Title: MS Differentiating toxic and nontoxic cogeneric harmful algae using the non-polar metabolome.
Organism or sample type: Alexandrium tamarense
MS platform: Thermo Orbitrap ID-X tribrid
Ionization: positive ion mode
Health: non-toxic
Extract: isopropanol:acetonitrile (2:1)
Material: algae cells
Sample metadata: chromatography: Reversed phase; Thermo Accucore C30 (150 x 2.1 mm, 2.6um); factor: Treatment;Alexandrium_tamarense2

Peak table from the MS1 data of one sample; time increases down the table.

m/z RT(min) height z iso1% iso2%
1675.475 8.27 4.4e6 1 104 66
1018.880 8.27 3.2e6 1 70 43
852.714 8.27 2.7e6 - - -
978.848 8.27 1.9e6 1 67 -
1756.462 8.27 1.8e6 1 126 84
1854.556 8.27 1.7e6 1 82 47
1218.955 8.27 1.5e6 - - -
173.448 8.27 1.2e6 - - -
577.519 8.27 1.2e6 1 47 -
1784.485 8.27 1.1e6 1 45 -
963.812 8.27 8.3e5 1 46 -
887.781 8.27 8.2e5 1 72 -
947.789 8.27 8.2e5 - - -
940.869 8.28 8.4e5 1 76 -
1761.528 8.28 7.8e5 1 108 82
876.793 8.28 7.5e5 - - -
964.833 8.28 7.4e5 1 80 -
173.449 8.29 1.7e6 - - -
551.503 8.29 1.4e6 1 29 -
1033.899 8.29 1.3e6 1 50 -
1807.481 8.29 1.1e6 - - -
952.823 8.29 9.5e5 - - -
1736.517 8.29 8.5e5 1 66 -
910.786 8.29 8.1e5 - - -
1168.939 8.29 7.7e5 - - -
951.820 8.30 3.4e6 1 27 29
1775.507 8.30 3.3e6 1 123 -
902.817 8.30 1.8e6 1 50 -
926.853 8.30 1.6e6 1 43 -
853.717 8.30 1.0e6 - - -
782.724 8.30 9.0e5 1 80 -
808.739 8.31 1.9e6 1 66 -
851.710 8.32 4.2e6 - - -
1008.838 8.32 1.5e6 1 66 -
1050.849 8.32 1.3e6 1 60 -
1730.446 8.32 1.1e6 1 110 79
940.833 8.32 1.0e6 1 62 -
1806.477 8.32 9.9e5 - - -
1808.485 8.32 8.4e5 - - -
960.829 8.32 8.4e5 - - -
1780.463 8.32 8.1e5 - - -
1152.895 8.32 3.1e6 1 96 48
1166.932 8.32 2.3e6 1 87 -
792.781 8.32 1.3e6 1 62 -
879.885 8.32 1.1e6 1 88 -
992.901 8.32 1.0e6 1 54 -
893.901 8.32 7.1e5 1 67 -
880.776 8.32 7.1e5 1 56 -
1216.948 8.33 4.1e6 1 87 -
978.885 8.33 1.2e6 1 91 -
1115.904 8.33 1.0e6 1 72 -
828.744 8.34 9.1e5 1 56 -
1142.932 8.35 1.4e6 - - -
1868.504 8.35 7.5e5 1 147 -
1192.948 8.36 3.2e6 1 88 35
1242.964 8.36 2.1e6 - - -
1032.895 8.36 1.6e6 - - -
834.755 8.36 1.3e6 - - -
1044.896 8.36 1.0e6 1 56 37
1068.896 8.36 9.9e5 1 66 -
979.773 8.36 7.9e5 1 69 -
953.757 8.37 2.3e6 1 70 22
1003.773 8.37 1.2e6 1 80 20
1090.901 8.39 1.7e6 - - -
1243.967 8.39 1.7e6 1 53 -
413.266 8.39 7.7e5 1 25 -
972.802 8.39 7.1e5 - - -
929.757 8.41 2.8e6 1 61 22
994.880 8.41 2.2e6 1 77 22
1126.880 8.41 1.3e6 1 86 48
877.726 8.42 3.3e6 1 63 23
1008.896 8.42 1.6e6 1 73 29
968.864 8.42 1.6e6 1 74 21
903.742 8.42 1.5e6 1 64 24
950.818 8.42 7.7e5 - - -
952.833 8.42 7.3e5 1 92 -
942.849 8.43 3.9e6 1 64 -
956.864 8.43 2.9e6 1 60 20
982.880 8.43 1.0e6 1 60 22
882.791 8.44 4.8e6 1 56 -
880.797 8.44 2.4e6 1 65 -
860.770 8.44 1.9e6 1 60 -
1114.901 8.44 1.4e6 - - -
952.869 8.44 7.4e5 1 69 25
1703.507 8.44 9.4e5 1 113 -
1677.491 8.46 1.4e6 1 94 -
854.759 8.47 4.8e6 1 66 23
864.802 8.47 9.8e5 1 77 -
895.697 8.47 8.2e5 1 55 -
1632.431 8.48 4.8e6 1 102 62
878.817 8.48 2.8e6 1 59 -
1658.446 8.48 2.1e6 1 110 70
523.472 8.48 1.9e6 1 36 -
549.488 8.48 1.9e6 1 42 -
804.744 8.48 1.3e6 1 76 -
750.734 8.48 8.2e5 1 54 -
1660.484 8.48 7.3e5 - - -
850.786 8.49 4.4e6 1 82 23
1024.833 8.49 3.5e6 1 68 26
1606.415 8.49 2.3e6 1 124 53
910.786 8.49 1.8e6 1 50 -
1091.904 8.49 1.6e6 - - -
1218.963 8.49 1.4e6 1 85 38
577.519 8.49 1.3e6 1 45 -
1213.031 8.49 1.0e6 1 67 37
173.449 8.49 9.4e5 - - -
904.833 8.49 8.5e5 1 72 -
916.796 8.50 2.7e6 1 68 -
1140.917 8.50 1.9e6 - - -
1575.444 8.50 1.2e6 1 129 64
801.695 8.51 3.0e6 1 56 18
858.791 8.51 2.2e6 1 59 18
1679.506 8.52 4.4e6 1 100 61
884.797 8.52 9.1e5 - - -
886.786 8.52 7.2e5 - - -
902.817 8.54 2.6e6 - - -
1705.522 8.54 2.4e6 1 139 71
1731.536 8.54 1.9e6 1 103 75
1684.462 8.54 1.2e6 1 112 65
930.848 8.54 8.5e5 1 78 -
880.745 8.55 4.2e6 - - -
1117.920 8.55 2.9e6 1 27 15
1036.869 8.55 1.7e6 1 88 34
1710.478 8.55 8.9e5 1 124 78
1145.950 8.55 7.7e5 - - -
1268.979 8.55 7.6e5 1 124 52
904.833 8.55 7.1e5 - - -
968.864 8.56 1.2e6 1 66 -
1092.917 8.57 3.7e6 1 77 27
1116.917 8.57 3.2e6 - - -
903.741 8.57 1.2e6 1 68 18
982.880 8.57 7.8e5 1 93 -
728.659 8.58 1.0e6 1 47 15
960.838 8.58 8.6e5 1 69 22
1244.979 8.58 8.3e5 1 92 47
1142.932 8.59 4.8e6 1 87 30
1097.872 8.59 1.1e6 1 67 25
413.266 8.59 9.3e5 1 19 -
1121.872 8.59 8.2e5 1 92 23
1220.979 8.59 7.1e5 - - -
1147.888 8.60 1.3e6 1 75 -
1159.866 8.61 8.7e5 1 76 33
830.760 8.63 3.4e6 1 58 20
976.832 8.63 2.1e6 1 69 -
905.757 8.64 8.0e5 1 65 -
915.778 8.65 1.1e6 1 87 25
1000.833 8.65 1.1e6 1 73 -
970.880 8.65 8.4e5 1 98 30
1707.529 8.65 7.4e5 - - -
1078.895 8.66 2.9e6 1 85 37
994.916 8.66 1.6e6 1 74 30
954.885 8.67 2.8e6 1 86 25
980.901 8.67 2.5e6 1 82 30
955.772 8.67 1.6e6 1 54 26
862.786 8.67 1.1e6 1 76 25
1741.559 8.67 7.9e5 1 109 94
984.895 8.67 7.3e5 1 57 -
1767.574 8.67 7.1e5 1 108 50
1781.554 8.67 2.5e6 1 120 90
902.818 8.67 2.4e6 1 69 26
1020.895 8.67 2.1e6 1 82 25
1731.538 8.67 1.6e6 1 106 66
1034.911 8.67 1.4e6 - - -
1756.541 8.67 9.1e5 1 57 37
836.771 8.68 3.8e6 1 61 15
968.901 8.68 1.8e6 1 73 -
1035.915 8.68 1.6e6 1 32 -
1831.569 8.68 1.4e6 1 126 93
881.748 8.68 1.4e6 - - -
889.762 8.68 1.3e6 - - -
1786.510 8.68 8.9e5 1 122 97
891.527 8.68 8.6e5 - - -
906.849 8.68 8.5e5 - - -
930.848 8.68 7.9e5 1 83 -
980.864 8.68 7.3e5 1 58 -
1040.885 8.69 9.0e5 1 74 -
810.755 8.69 8.7e5 1 52 -
953.837 8.70 1.4e6 1 52 -
945.731 8.70 7.1e5 1 60 -
952.834 8.71 1.4e6 - - -
754.729 8.71 1.3e6 1 48 18
820.812 8.72 7.5e5 1 48 -
1028.880 8.72 7.3e5 1 79 -
1007.804 8.75 2.2e6 1 65 31
1072.927 8.75 1.7e6 1 73 24
808.776 8.75 1.4e6 1 53 12
1086.942 8.75 1.3e6 1 84 31
856.775 8.76 4.9e6 1 60 19
1046.911 8.76 1.8e6 1 76 25
981.788 8.76 1.8e6 1 89 34
1060.927 8.76 1.3e6 1 82 32
1123.888 8.76 1.2e6 1 87 31
1189.010 8.76 9.5e5 1 65 -
861.731 8.76 7.6e5 1 51 -
1118.932 8.77 4.9e6 1 91 30
806.760 8.77 9.3e5 1 60 -
1026.849 8.78 1.6e6 1 79 -
1144.948 8.78 3.9e6 1 89 -
1194.964 8.78 1.9e6 - - -
1173.903 8.78 1.1e6 - - -
369.352 8.79 2.6e6 1 29 -
1042.901 8.79 1.8e6 1 67 12
1416.159 8.79 1.1e6 1 111 65
719.574 8.79 1.1e6 1 58 16
1070.932 8.79 7.0e5 1 73 -
860.807 8.80 9.8e5 1 58 21
1168.948 8.81 4.9e6 1 82 33
1000.833 8.81 3.1e6 1 73 -
1195.967 8.81 1.7e6 - - -
1149.903 8.81 1.2e6 1 90 27
413.266 8.81 1.0e6 1 28 -
1174.907 8.81 8.6e5 - - -
1215.026 8.81 7.4e5 1 76 -
905.757 8.83 1.2e6 1 49 -
984.896 8.83 9.5e5 1 68 -
1080.911 8.83 7.8e5 1 74 36
970.880 8.84 1.4e6 1 70 20
1573.387 8.84 7.8e5 1 98 75
904.833 8.86 3.1e6 1 62 12
1740.525 8.86 1.1e6 1 101 79
966.885 8.86 8.5e5 1 76 28
1735.569 8.87 4.2e6 1 125 74
577.519 8.87 2.0e6 1 42 -
908.807 8.87 1.2e6 1 68 -
932.864 8.87 1.2e6 1 71 -
887.746 8.87 8.7e5 - - -
1741.559 8.87 8.6e5 1 100 43
1714.509 8.88 2.4e6 1 139 67
1688.493 8.89 2.6e6 1 119 76
879.821 8.89 2.3e6 1 38 -
906.849 8.89 2.2e6 1 81 -
1715.544 8.89 1.5e6 1 129 64
952.869 8.89 1.5e6 1 75 -
778.765 8.89 1.2e6 - - -
1241.063 8.89 9.4e5 1 60 39
1665.528 8.89 9.2e5 1 93 50
892.833 8.89 9.2e5 1 67 -
173.449 8.89 9.1e5 - - -
1743.566 8.89 7.2e5 1 47 -
1657.522 8.90 3.5e6 1 146 75
551.503 8.90 1.2e6 1 47 -
1662.477 8.90 7.7e5 1 125 98
962.854 8.91 2.4e6 1 67 23
1770.593 8.91 1.4e6 1 38 -
1096.947 8.91 1.2e6 1 80 29
1498.359 8.91 9.9e5 - - -
902.854 8.91 9.6e5 - - -
923.729 8.91 7.2e5 1 58 -
908.864 8.92 4.1e6 1 46 20
1006.916 8.92 1.7e6 1 58 29
956.901 8.92 1.3e6 1 78 23
941.793 8.92 9.0e5 1 61 -
829.726 8.93 2.3e6 1 57 27
910.822 8.94 1.4e6 - - -
1026.849 8.94 1.4e6 1 70 30
664.603 8.94 1.2e6 1 54 -
1020.932 8.94 1.0e6 1 62 35
848.844 8.94 7.9e5 - - -
970.916 8.94 7.1e5 1 77 -
902.817 8.95 4.8e6 1 63 17
1002.849 8.95 3.9e6 1 73 28
1068.917 8.95 1.5e6 1 75 -
1191.026 8.95 1.1e6 1 79 46
1311.172 8.95 9.9e5 1 120 82
1255.057 8.95 8.7e5 - - -
1125.903 8.96 1.8e6 1 78 42
978.864 8.97 3.6e6 1 66 24
830.796 8.97 8.2e5 1 59 -
1172.971 8.98 3.5e6 1 32 -
1205.042 8.98 7.4e5 1 78 59
905.837 8.98 7.4e5 - - -
1175.919 8.99 2.4e6 1 81 33
1241.042 8.99 1.1e6 1 84 37
931.773 8.99 7.1e5 1 65 -
1256.061 9.00 7.0e5 - - -
874.859 9.01 1.8e6 1 63 19
888.874 9.01 1.3e6 1 61 19
804.781 9.01 2.9e6 1 60 15
742.650 9.01 1.0e6 1 58 12
878.796 9.01 7.2e5 1 63 25
809.736 9.01 7.2e5 1 48 17
1156.927 9.02 4.6e6 1 84 36
413.266 9.02 1.4e6 - - -
884.807 9.05 1.3e6 1 69 -
990.937 9.05 7.7e5 1 86 33
1146.964 9.06 5.1e6 1 82 31
1201.934 9.06 1.5e6 1 98 42
1151.919 9.06 1.3e6 1 81 -
1217.042 9.06 7.7e5 1 79 -
1099.888 9.07 7.5e5 1 70 -
1028.864 9.08 4.3e6 1 77 28
928.833 9.08 3.0e6 1 57 13
1094.932 9.08 2.3e6 1 85 -
983.804 9.08 1.8e6 1 74 23
1048.927 9.09 1.5e6 1 78 35
982.916 9.09 1.2e6 1 71 23
1062.943 9.09 1.1e6 1 82 39
917.793 9.09 8.0e5 1 58 23
996.932 9.09 7.6e5 1 70 24
907.773 9.10 4.9e6 1 60 23
986.911 9.10 4.9e6 1 71 22
864.802 9.10 1.8e6 1 65 17
1584.218 9.10 1.0e6 1 73 44
1837.616 9.10 7.1e5 1 141 93
1022.911 9.11 5.0e6 1 76 27
957.788 9.11 5.0e6 1 75 24
1036.927 9.11 3.7e6 1 74 29
1072.947 9.11 7.0e5 1 91 -
1199.992 9.12 7.0e5 - - -
808.776 9.12 2.2e6 1 52 15
1158.958 9.12 2.0e6 1 84 46
1124.970 9.12 8.7e5 - - -
1172.979 9.14 3.2e6 1 85 31
1222.995 9.14 2.8e6 1 86 38
787.715 9.14 1.5e6 1 48 17
926.818 9.14 1.5e6 1 59 8
866.854 9.14 9.5e5 1 62 24
1098.955 9.14 9.3e5 - - -
1177.935 9.14 8.8e5 1 76 -
862.823 9.15 3.2e6 1 55 14
852.838 9.15 1.3e6 1 52 18
1044.917 9.15 8.8e5 1 83 -
1096.948 9.17 4.2e6 1 77 26
836.807 9.17 3.4e6 1 62 16
1070.932 9.17 2.0e6 1 74 -
906.885 9.17 1.0e6 1 59 23
1167.026 9.17 7.3e5 1 79 41
1153.934 9.18 7.4e5 1 94 38
1101.903 9.19 1.3e6 1 76 -
1009.820 9.19 8.9e5 1 69 26
839.747 9.19 8.0e5 1 56 -
834.791 9.20 4.3e6 1 58 -
1059.835 9.20 8.3e5 1 69 26
888.838 9.22 2.5e6 1 64 17
279.159 9.23 8.0e5 - - -
1500.253 9.24 9.2e5 1 125 76
761.621 9.24 8.4e5 1 53 21
1249.011 9.24 7.5e5 1 86 -
954.849 9.24 2.0e6 1 69 24
906.840 9.26 1.9e6 1 64 22
928.833 9.28 4.5e6 1 75 22
1617.449 9.28 1.5e6 1 127 73
808.776 9.28 1.4e6 1 55 17
1739.601 9.29 4.1e6 1 131 83
1744.556 9.29 1.3e6 1 95 63
906.849 9.29 1.2e6 - - -
910.822 9.29 1.2e6 1 59 -
934.880 9.29 1.1e6 1 70 -
1713.585 9.30 1.1e6 1 131 75
922.880 9.31 3.3e6 1 58 20
1080.896 9.31 2.4e6 1 78 33
1032.911 9.32 4.7e6 1 66 26
936.896 9.32 2.3e6 1 62 23
857.757 9.32 1.7e6 1 51 17
1159.000 9.32 1.1e6 1 73 31
1090.989 9.33 1.9e6 1 80 35
794.681 9.34 3.9e6 1 54 18
1148.979 9.34 3.6e6 1 88 -
1076.973 9.34 3.1e6 1 75 27
1048.948 9.34 2.7e6 1 77 -
806.796 9.34 2.6e6 1 48 15
1074.963 9.34 1.6e6 1 68 -
876.875 9.34 1.1e6 1 66 -
938.854 9.34 1.0e6 1 73 -
890.890 9.34 8.4e5 1 59 18
1011.850 9.34 7.0e5 1 95 36
974.911 9.35 1.9e6 1 71 23
988.927 9.35 1.4e6 1 74 30
962.854 9.35 1.4e6 1 80 23
706.650 9.35 1.2e6 1 53 14
1395.266 9.35 1.7e6 1 96 53
909.788 9.35 1.3e6 1 73 23
1127.919 9.36 1.4e6 1 86 -
1184.958 9.37 3.1e6 1 92 41
1193.042 9.37 8.9e5 1 86 -
956.855 9.37 7.6e5 1 27 -
1185.016 9.38 1.0e6 1 94 39
1100.979 9.39 2.7e6 1 78 30
1174.995 9.40 1.4e6 1 85 -
1006.880 9.41 4.3e6 1 73 20
1010.948 9.41 8.7e5 1 55 28
892.833 9.41 7.0e5 1 56 -
1072.948 9.42 3.1e6 1 62 -
906.885 9.42 2.1e6 1 52 21
1129.934 9.42 1.8e6 1 83 25
1195.057 9.42 1.5e6 1 98 37
1203.026 9.42 1.1e6 1 80 42
1209.073 9.42 1.1e6 1 108 35
935.804 9.42 1.0e6 1 58 -
1065.962 9.42 9.5e5 1 38 -
985.820 9.42 8.8e5 1 66 26
1064.958 9.42 8.3e5 - - -
1177.010 9.43 5.2e6 1 81 -
1098.964 9.43 2.7e6 1 86 -
1000.927 9.43 2.2e6 1 67 -
1050.943 9.43 1.4e6 1 69 33
1014.943 9.43 1.3e6 1 84 30
920.901 9.43 1.2e6 1 82 30
841.762 9.43 9.7e5 1 54 18
954.849 9.44 4.4e6 1 63 15
